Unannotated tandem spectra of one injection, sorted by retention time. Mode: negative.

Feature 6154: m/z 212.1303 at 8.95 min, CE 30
mass/charge Height
92.0490 35
93.0331 5
134.0265 8
136.0422 27
141.0000 38
146.0959 50
148.1117 100
156.0110 25

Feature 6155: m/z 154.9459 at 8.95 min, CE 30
mass/charge Height
72.9916 13
73.0278 1
94.9788 1
137.0099 1
137.0597 1
154.9458 100

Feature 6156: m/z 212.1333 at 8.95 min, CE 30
mass/charge Height
92.0490 33
134.0267 5
136.0420 25
140.9998 36
146.0960 50
148.1117 100
156.0110 24
212.1372 7

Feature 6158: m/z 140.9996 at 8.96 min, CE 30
mass/charge Height
72.3753 95
99.2246 100

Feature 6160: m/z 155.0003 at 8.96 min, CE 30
mass/charge Height
72.9915 100
79.8893 14
155.0003 13

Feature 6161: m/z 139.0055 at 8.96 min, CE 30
mass/charge Height
96.9586 100
114.8292 4
139.0052 24

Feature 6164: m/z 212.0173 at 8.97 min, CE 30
mass/charge Height
92.0490 33
136.0422 23
141.0000 34
146.0959 49
148.1116 100
156.0110 24

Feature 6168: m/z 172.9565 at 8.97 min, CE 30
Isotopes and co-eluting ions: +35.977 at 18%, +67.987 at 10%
mass/charge Height
154.9458 100
172.9565 21

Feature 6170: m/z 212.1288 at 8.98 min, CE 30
mass/charge Height
92.0489 31
134.0267 7
136.0421 20
140.9999 34
146.0959 47
148.1116 100
156.0109 19

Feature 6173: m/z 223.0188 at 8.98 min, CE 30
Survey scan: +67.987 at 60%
mass/charge Height
99.0050 4
141.0154 100
141.0519 4

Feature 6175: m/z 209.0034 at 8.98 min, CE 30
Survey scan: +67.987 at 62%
mass/charge Height
76.9687 4
126.9996 100
127.0366 5
141.0155 24
166.9831 4

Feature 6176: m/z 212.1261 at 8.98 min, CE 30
mass/charge Height
92.0489 36
134.0265 5
136.0420 24
141.0001 36
146.0960 56
148.1116 100
156.0108 23
212.1227 12

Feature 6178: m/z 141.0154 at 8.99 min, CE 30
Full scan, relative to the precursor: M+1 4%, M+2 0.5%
mass/charge Height
101.3082 100
136.3610 99

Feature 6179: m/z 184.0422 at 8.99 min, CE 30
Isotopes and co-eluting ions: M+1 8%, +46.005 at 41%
mass/charge Height
76.9684 5
89.0744 1
94.9790 5
166.0313 9
182.0263 2
184.0421 100

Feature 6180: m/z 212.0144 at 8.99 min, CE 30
mass/charge Height
92.0490 32
134.0265 5
136.0422 23
140.9998 30
146.0960 46
148.1116 100
156.0109 19

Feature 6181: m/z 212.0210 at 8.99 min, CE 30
mass/charge Height
92.0490 33
134.0261 8
136.0420 24
140.9999 30
146.0959 48
148.1116 100
156.0110 22

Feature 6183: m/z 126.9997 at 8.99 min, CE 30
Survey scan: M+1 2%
mass/charge Height
94.9760 100

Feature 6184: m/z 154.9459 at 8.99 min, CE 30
mass/charge Height
72.9915 11
82.0336 1
139.9184 1
154.9459 100

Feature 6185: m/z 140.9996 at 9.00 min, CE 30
mass/charge Height
97.6054 78
106.6765 100

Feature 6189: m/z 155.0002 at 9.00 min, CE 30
mass/charge Height
72.9915 100
73.0276 9
73.8539 7
117.5973 7

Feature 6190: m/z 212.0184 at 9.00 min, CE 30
mass/charge Height
92.0490 35
134.0265 5
136.0421 24
140.9999 34
146.0959 48
148.1116 100
156.0110 20

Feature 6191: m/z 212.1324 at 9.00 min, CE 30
mass/charge Height
92.0490 32
134.0266 6
136.0422 25
141.0000 40
146.0959 48
148.1116 100
156.0109 23
212.1348 7

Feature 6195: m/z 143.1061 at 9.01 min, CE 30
mass/charge Height
123.3149 28
136.7960 29
143.1064 100

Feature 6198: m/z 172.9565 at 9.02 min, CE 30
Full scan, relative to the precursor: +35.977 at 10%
mass/charge Height
154.9458 100
172.9565 20

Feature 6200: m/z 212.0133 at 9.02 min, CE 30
mass/charge Height
92.0490 33
134.0262 7
136.0422 25
140.9999 36
146.0960 55
148.1116 100
156.0110 23

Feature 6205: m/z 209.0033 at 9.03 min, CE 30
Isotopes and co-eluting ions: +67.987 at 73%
mass/charge Height
76.9684 4
120.8440 3
126.9997 100
127.0367 4
141.0155 19
154.9467 3
166.9825 5
191.0542 4
200.0300 6

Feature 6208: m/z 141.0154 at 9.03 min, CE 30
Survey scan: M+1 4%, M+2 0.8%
mass/charge Height
72.6828 93
79.7210 100
89.4132 98

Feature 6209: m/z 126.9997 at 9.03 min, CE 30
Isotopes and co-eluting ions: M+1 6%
mass/charge Height
104.5000 100
108.8502 88
112.1775 100

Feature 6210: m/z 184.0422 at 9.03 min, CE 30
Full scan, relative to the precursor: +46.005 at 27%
mass/charge Height
76.9685 5
94.9791 4
166.0311 10
182.0260 1
184.0422 100

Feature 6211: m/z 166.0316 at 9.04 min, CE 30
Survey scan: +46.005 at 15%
mass/charge Height
88.3730 100
164.3004 78

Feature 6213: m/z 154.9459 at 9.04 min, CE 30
mass/charge Height
72.9914 12
73.0278 2
94.9789 1
154.9458 100

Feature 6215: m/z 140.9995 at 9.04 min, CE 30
mass/charge Height
85.0426 87
85.5782 100
96.3371 89
132.4924 94

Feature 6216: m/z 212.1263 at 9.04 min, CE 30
mass/charge Height
92.0489 31
134.0266 7
136.0422 25
140.9998 33
146.0959 48
148.1116 100
156.0107 22

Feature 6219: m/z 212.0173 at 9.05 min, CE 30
mass/charge Height
92.0490 34
134.0268 6
136.0423 21
140.9999 34
146.0961 50
148.1117 100
156.0110 20

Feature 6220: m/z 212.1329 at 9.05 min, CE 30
mass/charge Height
92.0490 33
134.0266 6
136.0421 25
140.9998 36
146.0960 49
148.1116 100
156.0110 22

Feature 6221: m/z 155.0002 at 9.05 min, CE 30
mass/charge Height
72.9915 100
73.0276 15
136.9357 10

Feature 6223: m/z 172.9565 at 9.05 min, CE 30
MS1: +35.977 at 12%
mass/charge Height
154.9458 100
172.9564 19

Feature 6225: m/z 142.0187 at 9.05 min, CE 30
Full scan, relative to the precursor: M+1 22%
mass/charge Height
73.2629 81
95.2192 100
112.7724 89

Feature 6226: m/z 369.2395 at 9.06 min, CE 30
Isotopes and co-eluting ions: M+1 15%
mass/charge Height
89.2325 78
93.4681 89
100.7807 84
167.7438 75
177.2288 100
203.0853 92

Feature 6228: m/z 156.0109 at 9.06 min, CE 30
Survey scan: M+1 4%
mass/charge Height
79.9798 3
92.0490 41
156.0110 100

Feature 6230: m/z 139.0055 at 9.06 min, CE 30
mass/charge Height
88.5104 4
96.9586 100
139.0056 35

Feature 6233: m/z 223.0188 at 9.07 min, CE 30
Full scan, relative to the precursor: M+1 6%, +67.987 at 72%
mass/charge Height
99.0051 4
141.0153 100

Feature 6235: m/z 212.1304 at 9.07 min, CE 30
mass/charge Height
92.0490 29
134.0264 5
136.0423 24
141.0000 36
146.0960 50
148.1116 100
156.0112 22
212.1331 8

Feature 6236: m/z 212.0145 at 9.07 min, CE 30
mass/charge Height
92.0490 31
134.0267 4
136.0422 24
141.0000 32
146.0959 47
148.1116 100
156.0108 23

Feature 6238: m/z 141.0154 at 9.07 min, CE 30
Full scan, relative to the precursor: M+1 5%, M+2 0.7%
mass/charge Height
76.2049 83
77.0150 81
119.6998 100
138.9958 86

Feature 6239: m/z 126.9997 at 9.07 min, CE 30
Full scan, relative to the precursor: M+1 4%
mass/charge Height
78.0445 100
95.1777 91
102.3768 85
120.0192 86

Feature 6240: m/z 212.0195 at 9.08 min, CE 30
mass/charge Height
92.0490 31
136.0423 24
141.0000 35
146.0961 45
148.1116 100
156.0109 23

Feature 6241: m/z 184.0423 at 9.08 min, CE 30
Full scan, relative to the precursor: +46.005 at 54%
mass/charge Height
76.9684 4
78.9839 1
94.9787 2
166.0315 9
182.0262 2
184.0422 100

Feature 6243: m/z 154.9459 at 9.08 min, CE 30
mass/charge Height
72.9915 9
92.0492 1
154.9459 100

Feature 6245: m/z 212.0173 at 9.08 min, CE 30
mass/charge Height
92.0491 31
134.0263 5
136.0423 23
140.9999 34
146.0960 47
148.1117 100
156.0111 21

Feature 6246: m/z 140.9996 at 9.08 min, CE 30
mass/charge Height
96.1627 78
96.5742 84
134.4208 100

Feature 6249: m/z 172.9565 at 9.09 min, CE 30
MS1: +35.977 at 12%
mass/charge Height
154.9458 100
172.9565 20

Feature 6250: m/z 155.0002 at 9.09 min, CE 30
mass/charge Height
72.9915 100
74.0600 9
85.0573 10
113.0589 12

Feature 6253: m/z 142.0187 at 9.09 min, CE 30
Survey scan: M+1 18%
mass/charge Height
88.0442 93
109.5034 91
115.7847 100

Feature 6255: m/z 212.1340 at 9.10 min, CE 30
mass/charge Height
92.0490 31
134.0267 4
136.0423 26
141.0000 38
146.0960 45
148.1117 100
156.0109 22

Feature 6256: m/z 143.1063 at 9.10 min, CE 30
mass/charge Height
70.0671 23
82.9282 24
143.1065 100

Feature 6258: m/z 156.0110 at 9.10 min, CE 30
mass/charge Height
78.9717 3
79.9795 4
92.0490 45
156.0110 100

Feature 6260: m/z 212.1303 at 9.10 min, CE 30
mass/charge Height
92.0490 39
136.0423 23
141.0000 38
146.0960 51
148.1117 100
156.0108 24

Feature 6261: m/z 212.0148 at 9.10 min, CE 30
mass/charge Height
92.0490 33
134.0267 5
136.0422 25
141.0001 35
146.0960 50
148.1117 100
156.0112 24

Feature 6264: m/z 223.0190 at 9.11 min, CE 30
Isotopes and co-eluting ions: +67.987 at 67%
mass/charge Height
99.0047 4
141.0154 100
141.0518 5

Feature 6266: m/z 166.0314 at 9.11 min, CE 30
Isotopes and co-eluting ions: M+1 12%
mass/charge Height
72.8819 84
99.0231 100
122.4329 94
162.7713 91

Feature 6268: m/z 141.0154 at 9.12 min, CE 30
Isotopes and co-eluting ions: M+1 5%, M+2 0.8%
mass/charge Height
72.0130 98
73.0190 92
76.0885 88
79.0171 82
88.9558 95
90.9239 100
94.9659 82
97.9959 83
104.9836 83
115.8543 92
123.0397 85
126.0147 93
126.9958 88
136.9600 84

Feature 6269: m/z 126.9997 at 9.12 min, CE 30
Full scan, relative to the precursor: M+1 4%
mass/charge Height
110.1642 85
119.6579 100

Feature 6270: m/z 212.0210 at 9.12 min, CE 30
mass/charge Height
92.0490 31
134.0267 5
136.0421 22
141.0000 29
146.0960 45
148.1116 100
156.0109 19

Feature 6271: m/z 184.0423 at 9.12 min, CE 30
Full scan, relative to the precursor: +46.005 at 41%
mass/charge Height
76.9685 7
87.1107 1
94.9789 4
148.0981 1
166.0317 12
166.0860 1
182.0267 2
184.0421 100

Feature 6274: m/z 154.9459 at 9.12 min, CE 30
mass/charge Height
72.9915 16
73.0277 2
94.9786 2
154.9458 100

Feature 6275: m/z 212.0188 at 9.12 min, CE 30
mass/charge Height
92.0490 37
134.0266 7
136.0422 29
140.9998 37
146.0960 53
148.1116 100
156.0110 26

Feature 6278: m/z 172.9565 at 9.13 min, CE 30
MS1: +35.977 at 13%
mass/charge Height
154.9458 100
172.9565 20

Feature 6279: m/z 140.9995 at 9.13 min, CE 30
mass/charge Height
72.7869 93
75.1624 100
94.1179 99
134.9242 89

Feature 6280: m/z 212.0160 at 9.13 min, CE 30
mass/charge Height
92.0490 32
134.0266 5
136.0421 23
141.0000 36
146.0960 51
148.1117 100
156.0110 21
212.0155 5

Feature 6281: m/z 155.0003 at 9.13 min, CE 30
mass/charge Height
72.9916 100
94.9784 11
96.8720 9

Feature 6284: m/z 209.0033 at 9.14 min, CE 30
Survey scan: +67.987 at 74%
mass/charge Height
76.9683 5
84.9889 5
89.0213 3
126.9997 100
127.0363 4
141.0155 22
166.9823 5
172.9560 4
200.0323 8

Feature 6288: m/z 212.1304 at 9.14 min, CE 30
mass/charge Height
92.0490 29
136.0422 22
141.0000 33
146.0960 51
148.1117 100
156.0109 23
212.1331 7

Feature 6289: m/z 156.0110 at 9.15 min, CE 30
mass/charge Height
78.9717 2
79.9795 2
92.0490 45
156.0110 100

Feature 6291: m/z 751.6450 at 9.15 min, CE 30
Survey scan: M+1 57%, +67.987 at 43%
mass/charge Height
203.0863 83
263.7554 89
332.8638 81
407.2315 70
595.1306 72
731.0688 100

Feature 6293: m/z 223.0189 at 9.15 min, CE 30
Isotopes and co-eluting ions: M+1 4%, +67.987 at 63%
mass/charge Height
99.0050 4
141.0154 100
141.0519 3

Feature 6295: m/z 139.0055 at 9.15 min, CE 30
mass/charge Height
96.9585 100
139.0058 24

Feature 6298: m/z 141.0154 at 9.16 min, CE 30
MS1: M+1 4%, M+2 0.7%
mass/charge Height
77.0855 91
86.2133 94
134.7738 100

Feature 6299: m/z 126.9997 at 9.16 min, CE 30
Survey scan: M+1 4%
mass/charge Height
77.9657 100

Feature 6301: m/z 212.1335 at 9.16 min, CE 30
mass/charge Height
92.0489 30
134.0263 8
136.0421 22
140.9998 31
146.0960 46
148.1116 100
156.0108 22

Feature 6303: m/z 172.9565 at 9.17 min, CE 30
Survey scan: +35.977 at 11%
mass/charge Height
154.9458 100
172.9565 20

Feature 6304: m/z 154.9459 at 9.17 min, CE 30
mass/charge Height
72.9916 12
110.0984 1
132.7998 1
154.9458 100

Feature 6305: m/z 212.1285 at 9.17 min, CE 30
mass/charge Height
92.0490 30
134.0266 6
136.0423 25
140.9998 36
146.0960 47
148.1116 100
156.0109 21

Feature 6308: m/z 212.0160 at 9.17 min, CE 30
mass/charge Height
92.0490 33
134.0269 6
136.0422 26
141.0001 33
146.0959 49
148.1117 100
156.0110 23

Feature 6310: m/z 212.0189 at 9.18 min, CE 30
mass/charge Height
92.0490 30
134.0260 6
136.0423 25
140.9999 36
146.0960 49
148.1116 100
156.0109 23

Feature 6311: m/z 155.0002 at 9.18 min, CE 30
mass/charge Height
70.7136 10
72.9915 100
73.0278 12
90.7327 9

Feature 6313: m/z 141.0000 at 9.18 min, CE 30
mass/charge Height
107.1252 94
112.1215 100
126.2526 95

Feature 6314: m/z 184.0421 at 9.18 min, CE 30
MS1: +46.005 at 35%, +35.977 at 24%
mass/charge Height
76.9685 5
94.9790 4
166.0314 12
177.0102 1
182.0267 2
184.0422 100

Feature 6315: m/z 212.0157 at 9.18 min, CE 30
mass/charge Height
92.0490 31
134.0266 6
136.0422 25
140.9999 36
146.0959 49
148.1117 100
156.0109 22

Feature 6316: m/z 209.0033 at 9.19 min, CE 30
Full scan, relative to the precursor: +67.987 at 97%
mass/charge Height
126.9996 100
135.9415 3
141.0154 21
166.9827 6
169.1631 4

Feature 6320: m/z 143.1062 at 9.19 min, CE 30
mass/charge Height
91.4873 22
112.3827 24
143.1065 100

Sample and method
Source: Homo sapiens
Instrument: Thermo Q Exactive Plus Orbitrap
Material: jejunum lumen supernatant
Method: CSH, negative mode
Time: time point 8
This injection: factor: Time point 8
Data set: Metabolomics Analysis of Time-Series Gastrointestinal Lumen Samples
